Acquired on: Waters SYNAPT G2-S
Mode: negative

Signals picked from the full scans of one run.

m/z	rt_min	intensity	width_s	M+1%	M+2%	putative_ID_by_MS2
465.0520	15.03	1.2e3	89	-	-
379.0748	15.03	9.4e2	95	-	-
766.5345	15.06	2.6e4	30	47	14	C43H78NO8P [M-H]-
852.5699	15.06	1.7e4	38	49	-	PC 38:5, C46H82NO8P [M+HCOO]-
804.5707	15.06	9.1e3	42	47	16
792.5492	15.06	5.2e3	36	51	-
899.4884	15.06	2.5e3	28	48	-
818.5633	15.06	1.6e3	38	63	25
924.4976	15.06	1.3e3	26	44	28
830.5840	15.10	1.3e3	64	-	-
730.3280	15.10	1.1e3	24	-	-
843.5450	15.10	9.9e2	40	70	-
736.4881	15.15	7.5e3	11	45	-
951.5828	15.15	6.4e3	7	50	-
896.4695	15.15	1.0e3	17	-	-
469.0267	15.15	9.3e2	87	-	-
762.5039	15.18	5.8e3	15	45	-
712.4882	15.22	1.9e3	13	45	-
745.5539	15.22	1.5e3	38	-	-
466.3058	15.25	1.5e3	28	-	-
353.1991	15.28	1.2e4	15	19	6
924.5546	15.28	7.8e3	13	55	18
557.1996	15.28	1.2e3	17	-	-
421.2248	15.32	2.8e5	15	18	6
521.1494	15.32	2.8e3	15	38	-
865.4371	15.32	2.2e3	11	53	-
561.1410	15.32	1.6e3	15	52	-
607.1956	15.32	1.4e3	15	-	-
589.1352	15.32	1.2e3	13	-	-
505.1865	15.32	1.2e3	17	-	-
242.9858	15.32	1.1e3	62	-	-
850.5551	15.37	2.0e4	24	48	-	PC 38:6, C46H80NO8P [M+HCOO]-
489.2115	15.37	1.2e4	15	23	9	C21H38NaO9S-
465.3024	15.37	5.0e3	32	-	-
950.5704	15.37	2.4e3	11	-	-
657.1914	15.37	2.3e3	15	32	-
506.2016	15.37	1.5e3	13	-	-
836.5383	15.37	1.5e3	30	39	-
351.0436	15.37	1.2e3	87	-	-
300.9908	15.37	9.9e2	62	-	-
